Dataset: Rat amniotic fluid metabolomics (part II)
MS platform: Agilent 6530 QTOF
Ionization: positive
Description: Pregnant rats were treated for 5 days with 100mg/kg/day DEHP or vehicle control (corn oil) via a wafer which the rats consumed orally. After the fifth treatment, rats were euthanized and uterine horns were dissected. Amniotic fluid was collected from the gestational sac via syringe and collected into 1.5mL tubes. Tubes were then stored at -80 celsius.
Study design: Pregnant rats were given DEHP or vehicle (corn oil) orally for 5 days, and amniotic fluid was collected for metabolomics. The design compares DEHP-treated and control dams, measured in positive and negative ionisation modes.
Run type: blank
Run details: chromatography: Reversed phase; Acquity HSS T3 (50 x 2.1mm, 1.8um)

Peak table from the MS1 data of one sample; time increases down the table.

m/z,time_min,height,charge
362.194,22.71,1.1e4,-
365.202,22.71,1.0e4,-
335.168,22.71,9.7e3,1
603.425,22.71,9.4e3,-
621.421,22.71,9.0e3,-
578.402,22.71,8.9e3,-
376.173,22.71,8.8e3,1
511.358,22.71,8.3e3,-
341.165,22.71,7.3e3,-
619.470,22.71,7.2e3,-
556.853,22.71,7.1e3,-
429.307,22.71,7.1e3,-
323.194,22.71,7.0e3,-
606.443,22.71,6.9e3,-
917.631,22.71,6.9e3,-
553.380,22.71,6.2e3,-
473.337,22.71,6.0e3,-
441.307,22.71,5.8e3,-
868.560,22.71,5.8e3,-
627.431,22.71,5.4e3,1
499.350,22.71,5.4e3,-
708.427,22.71,4.6e3,-
870.553,22.71,4.4e3,1
455.340,22.71,4.1e3,-
610.415,22.71,4.1e3,-
360.221,22.72,1.9e4,-
434.788,22.72,1.3e4,1
294.672,22.72,1.0e4,-
555.362,22.72,9.0e3,-
321.208,22.72,9.0e3,-
728.455,22.72,8.4e3,-
579.415,22.72,8.0e3,-
449.350,22.72,7.6e3,-
303.222,22.72,7.3e3,-
704.452,22.72,5.7e3,-
481.345,22.72,4.4e3,-
672.428,22.72,4.0e3,1
160.101,22.73,2.8e4,2
180.614,22.73,1.8e4,2
702.442,22.73,6.1e3,1
650.445,22.73,4.8e3,-
483.300,22.74,6.5e3,-
706.466,22.74,4.7e3,1
671.566,22.74,3.7e3,-
679.461,22.74,3.6e3,-
307.197,22.75,1.7e4,-
413.324,22.75,1.4e4,-
366.196,22.75,9.5e3,-
809.560,22.75,4.8e3,-
680.455,22.75,4.6e3,-
445.330,22.76,2.3e4,1
589.432,22.76,2.1e4,1
501.375,22.76,1.8e4,-
677.477,22.76,1.0e4,-
721.500,22.76,7.6e3,-
765.529,22.76,6.6e3,1
116.986,22.76,7.1e3,-
242.211,22.77,1.5e4,-
221.174,22.77,1.3e4,-
250.178,22.77,1.3e4,-
266.172,22.77,8.6e3,1
649.446,22.77,7.0e3,-
142.991,22.77,5.7e3,-
213.640,22.77,5.0e3,-
212.642,22.77,3.7e3,-
369.211,22.78,2.6e4,1
145.954,22.78,2.0e4,-
331.263,22.78,2.0e4,-
99.969,22.78,1.7e4,-
423.346,22.78,1.5e4,-
252.642,22.78,1.3e4,-
465.372,22.78,1.1e4,-
597.369,22.78,1.1e4,-
387.185,22.78,9.8e3,-
185.109,22.78,7.9e3,-
101.965,22.78,6.7e3,-
273.667,22.78,6.7e3,-
141.961,22.78,5.4e3,-
225.183,22.78,4.9e3,-
892.692,22.78,4.7e3,-
129.979,22.78,4.5e3,-
98.962,22.78,3.7e3,-
167.013,22.79,1.4e4,-
140.995,22.79,1.4e4,-
694.466,22.79,9.4e3,1
664.457,22.79,8.2e3,1
290.200,22.80,6.5e3,-
288.674,22.80,4.6e3,-
223.170,22.81,1.8e4,1
931.649,22.81,5.8e3,1
596.371,22.81,4.6e3,-
558.902,22.81,4.2e3,-
583.397,22.81,2.0e4,1
530.361,22.81,1.6e4,-
575.435,22.81,1.0e4,-
716.455,22.81,8.7e3,1
576.427,22.81,6.8e3,-
752.456,22.81,6.2e3,-
462.332,22.81,5.4e3,-
833.604,22.81,4.9e3,-
350.302,22.81,4.9e3,-
169.116,22.81,4.6e3,-
429.333,22.81,4.3e3,-
730.476,22.81,4.0e3,-
385.240,22.81,3.7e3,-
631.449,22.82,2.5e4,1
585.413,22.82,2.0e4,1
464.376,22.82,1.8e4,-
341.202,22.82,1.7e4,1
379.220,22.82,1.6e4,-
558.393,22.82,1.2e4,-
299.258,22.82,9.9e3,-
607.442,22.82,7.8e3,-
393.222,22.82,7.2e3,1
555.386,22.82,7.1e3,-
282.269,22.82,6.6e3,-
355.207,22.82,6.0e3,-
846.601,22.82,5.8e3,-
352.198,22.82,5.8e3,-
443.323,22.82,5.4e3,-
645.449,22.82,4.8e3,-
712.461,22.82,4.7e3,-
754.472,22.82,4.0e3,-
417.334,22.82,3.9e3,-
933.674,22.82,3.9e3,-
340.215,22.82,3.8e3,-
663.462,22.82,3.8e3,-
648.449,22.82,3.7e3,-
570.425,22.82,3.6e3,-
610.451,22.82,3.6e3,-
600.400,22.82,3.6e3,-
503.376,22.83,2.7e4,1
354.197,22.83,2.1e4,-
301.213,22.83,2.0e4,1
345.211,22.83,1.9e4,1
457.331,22.83,1.7e4,1
629.437,22.83,1.5e4,1
573.423,22.83,1.4e4,-
523.408,22.83,1.3e4,-
601.442,22.83,1.2e4,1
520.395,22.83,1.2e4,-
501.383,22.83,1.0e4,-
473.346,22.83,9.5e3,-
649.452,22.83,9.4e3,1
356.192,22.83,9.1e3,-
845.615,22.83,8.8e3,-
451.375,22.83,8.6e3,-
468.355,22.83,8.4e3,-
249.176,22.83,7.8e3,-
363.185,22.83,7.1e3,-
868.539,22.83,7.0e3,-
327.224,22.83,6.9e3,-
351.231,22.83,6.8e3,-
574.419,22.83,6.5e3,-
627.433,22.83,6.4e3,1
548.382,22.83,6.4e3,-
416.227,22.83,6.0e3,-
569.411,22.83,5.8e3,-
844.566,22.83,5.2e3,-
556.384,22.83,5.2e3,-
495.372,22.83,5.2e3,-
804.564,22.83,4.7e3,-
703.533,22.83,4.5e3,-
758.553,22.83,4.4e3,-
863.584,22.83,4.3e3,-
418.332,22.83,3.9e3,-
772.488,22.83,3.9e3,-
689.502,22.83,3.7e3,-
662.458,22.83,3.7e3,-
643.447,22.83,3.6e3,-
299.188,22.83,3.6e3,-
250.178,22.84,2.8e4,-
700.455,22.84,2.5e4,1
284.295,22.84,1.8e4,1
266.173,22.84,1.6e4,-
362.305,22.84,1.5e4,-
222.182,22.84,1.3e4,-
306.277,22.84,1.1e4,-
242.212,22.84,1.1e4,-
605.428,22.84,1.0e4,1
220.167,22.84,9.1e3,-
274.674,22.84,7.8e3,2
603.430,22.84,7.2e3,1
294.170,22.84,6.5e3,-
653.454,22.84,5.2e3,-
850.530,22.84,5.0e3,-
402.794,22.84,4.5e3,-
334.309,22.84,4.5e3,-
356.289,22.84,4.4e3,-
860.548,22.85,1.3e4,1
718.466,22.85,7.2e3,-
710.445,22.85,4.0e3,-
168.614,22.86,1.7e4,-
637.493,22.86,1.5e4,-
514.438,22.86,6.5e3,-
953.676,22.86,6.3e3,1
975.707,22.86,5.9e3,1
189.129,22.86,5.1e3,-
225.183,22.86,4.3e3,-
763.569,22.86,3.9e3,-
981.718,22.86,3.9e3,-
254.172,22.86,1.3e4,-
116.986,22.86,5.5e3,-
213.639,22.86,4.0e3,-
483.345,22.86,3.9e3,-
145.954,22.87,1.5e4,-
186.981,22.87,1.3e4,-
99.969,22.87,1.3e4,-
167.012,22.87,1.2e4,-
140.995,22.87,1.1e4,-
225.185,22.87,5.1e3,-
101.964,22.87,5.1e3,-
141.961,22.87,4.2e3,-
129.979,22.87,3.8e3,-
316.215,22.88,7.3e3,-
573.149,22.88,4.9e3,-
365.267,22.89,2.7e4,-
836.547,22.89,1.6e4,1
171.137,22.89,5.9e3,-
789.584,22.89,5.6e3,-
153.127,22.89,5.2e3,-
277.215,22.89,4.4e3,-
557.407,22.90,2.2e4,-
514.359,22.90,1.3e4,-
431.348,22.90,1.3e4,1
463.344,22.90,1.2e4,-
649.434,22.90,1.1e4,-
838.560,22.90,1.0e4,1
566.437,22.90,8.4e3,-
461.357,22.90,8.4e3,1
858.577,22.90,6.5e3,1
779.544,22.90,5.3e3,-
823.572,22.90,4.7e3,-
659.463,22.90,4.4e3,-
867.596,22.90,3.6e3,-
487.322,22.91,2.7e4,-
283.264,22.91,2.7e4,-
364.211,22.91,2.5e4,-
339.185,22.91,2.5e4,1
537.408,22.91,2.4e4,1
459.345,22.91,2.2e4,1
435.346,22.91,1.9e4,1
367.219,22.91,1.6e4,-
852.538,22.91,1.6e4,1
579.487,22.91,1.5e4,-
647.465,22.91,1.5e4,-
267.268,22.91,1.4e4,-
625.444,22.91,1.4e4,1
923.670,22.91,1.2e4,1
854.552,22.91,1.1e4,1
691.499,22.91,1.1e4,1
862.562,22.91,1.1e4,1
573.439,22.91,9.8e3,-
448.349,22.91,9.4e3,-
876.547,22.91,8.3e3,1
780.548,22.91,7.8e3,1
830.552,22.91,7.7e3,1
419.346,22.91,7.1e3,-
735.527,22.91,6.6e3,-
868.552,22.91,6.4e3,1
870.562,22.91,5.6e3,-
606.452,22.91,5.5e3,-
840.575,22.91,5.3e3,-
501.372,22.91,5.2e3,-
832.569,22.91,4.9e3,1
929.713,22.91,4.4e3,1
621.474,22.91,4.3e3,-
713.548,22.91,4.2e3,-
657.461,22.91,4.1e3,-
815.565,22.91,4.1e3,1
353.241,22.91,4.0e3,-
479.364,22.91,4.0e3,-
892.544,22.91,3.9e3,-
846.559,22.91,3.9e3,-
280.237,22.91,3.8e3,-
661.473,22.91,3.8e3,-
886.567,22.91,3.7e3,-
874.563,22.91,3.7e3,1
455.345,22.91,3.6e3,-
382.295,22.91,1.7e4,-
317.248,22.91,1.7e4,1
607.443,22.91,1.4e4,-
477.362,22.91,1.2e4,-
378.204,22.91,1.2e4,-
611.433,22.91,1.2e4,1
427.339,22.91,1.2e4,-
383.311,22.91,1.0e4,-
671.560,22.91,7.0e3,-
384.207,22.91,6.7e3,-
878.558,22.91,6.6e3,1
251.199,22.91,6.5e3,-
568.413,22.91,6.4e3,-
608.438,22.91,5.8e3,-
368.214,22.91,5.8e3,-
265.251,22.91,5.4e3,-
548.418,22.91,5.2e3,-
655.442,22.91,5.0e3,1
853.719,22.91,4.7e3,-
687.468,22.91,4.7e3,-
882.583,22.91,4.6e3,1
808.565,22.91,4.6e3,1
379.197,22.91,4.6e3,-
305.244,22.91,4.3e3,-
483.351,22.91,4.3e3,-
443.337,22.91,3.9e3,-
898.585,22.91,3.7e3,-
663.479,22.91,3.6e3,-
324.235,22.92,1.7e4,-
639.462,22.92,1.3e4,1
806.556,22.92,8.9e3,-
645.442,22.92,8.0e3,1
609.427,22.92,7.1e3,-
807.548,22.92,6.1e3,-
880.568,22.92,6.0e3,-
892.702,22.92,5.7e3,-
882.752,22.92,4.7e3,1
71.086,22.92,4.2e3,-
828.538,22.93,2.0e4,1
638.499,22.93,1.9e4,-
644.437,22.93,5.9e3,-
499.362,22.93,4.3e3,-
629.459,22.94,1.5e4,-
653.464,22.94,1.4e4,-
523.432,22.94,1.3e4,-
181.622,22.94,1.2e4,-
293.248,22.94,8.7e3,-
481.356,22.94,5.5e3,-
57.070,22.94,5.3e3,-
935.710,22.94,3.7e3,-
295.217,22.94,3.7e3,-
495.402,22.95,2.3e4,-
371.226,22.95,1.6e4,1
475.372,22.95,1.1e4,-
891.702,22.95,9.4e3,-
445.358,22.95,7.3e3,-
389.200,22.95,7.0e3,-
349.272,22.95,5.5e3,-
295.679,22.95,4.9e3,-
161.110,22.95,4.7e3,-
915.697,22.95,4.5e3,1
497.362,22.96,2.4e4,1
141.961,22.96,5.0e3,-
336.220,22.96,4.2e3,-
213.640,22.97,4.9e3,2
127.956,22.97,4.6e3,-
267.181,22.97,4.1e3,-
176.954,22.97,3.6e3,-
295.209,22.98,4.9e3,-
309.211,22.99,1.8e4,1
350.238,22.99,1.6e4,-
409.239,22.99,1.5e4,1
547.431,22.99,1.0e4,-
280.229,22.99,4.4e3,-
175.622,22.99,4.2e3,-
477.380,22.99,3.8e3,-
650.422,23.00,5.9e3,-
351.265,23.00,4.8e3,-
917.712,23.00,4.3e3,-
501.377,23.00,3.6e3,-
279.232,23.01,2.2e4,1
358.309,23.01,1.5e4,1
575.458,23.01,1.5e4,1
524.376,23.01,1.3e4,-
812.544,23.01,9.4e3,1
391.355,23.01,7.0e3,1
445.364,23.01,6.5e3,1
628.423,23.01,4.5e3,-
627.447,23.01,3.9e3,-
347.227,23.01,2.0e4,1
451.376,23.01,1.8e4,-
336.326,23.01,1.5e4,-
251.200,23.01,1.1e4,-
649.420,23.01,8.0e3,-
790.559,23.01,6.6e3,1
269.246,23.01,6.0e3,-
174.117,23.01,5.4e3,-
174.618,23.01,4.0e3,-
337.325,23.01,3.8e3,-
651.415,23.02,2.8e4,1
433.365,23.02,9.6e3,1
605.466,23.02,6.5e3,-
540.366,23.02,6.5e3,-
522.414,23.02,6.4e3,-
640.461,23.02,5.5e3,-
644.414,23.03,1.6e4,-
559.419,23.03,1.2e4,-
297.243,23.03,1.1e4,-
496.341,23.03,1.1e4,-
315.252,23.03,5.6e3,-
969.678,23.03,3.6e3,-
421.365,23.04,1.8e4,-
560.396,23.04,6.2e3,-
560.466,23.04,3.9e3,-
167.013,23.05,1.7e4,-
463.373,23.05,4.9e3,-
485.360,23.06,6.6e3,1
191.109,23.06,2.5e4,2
783.573,23.06,7.8e3,1
360.292,23.06,5.3e3,-
127.983,23.06,3.6e3,-
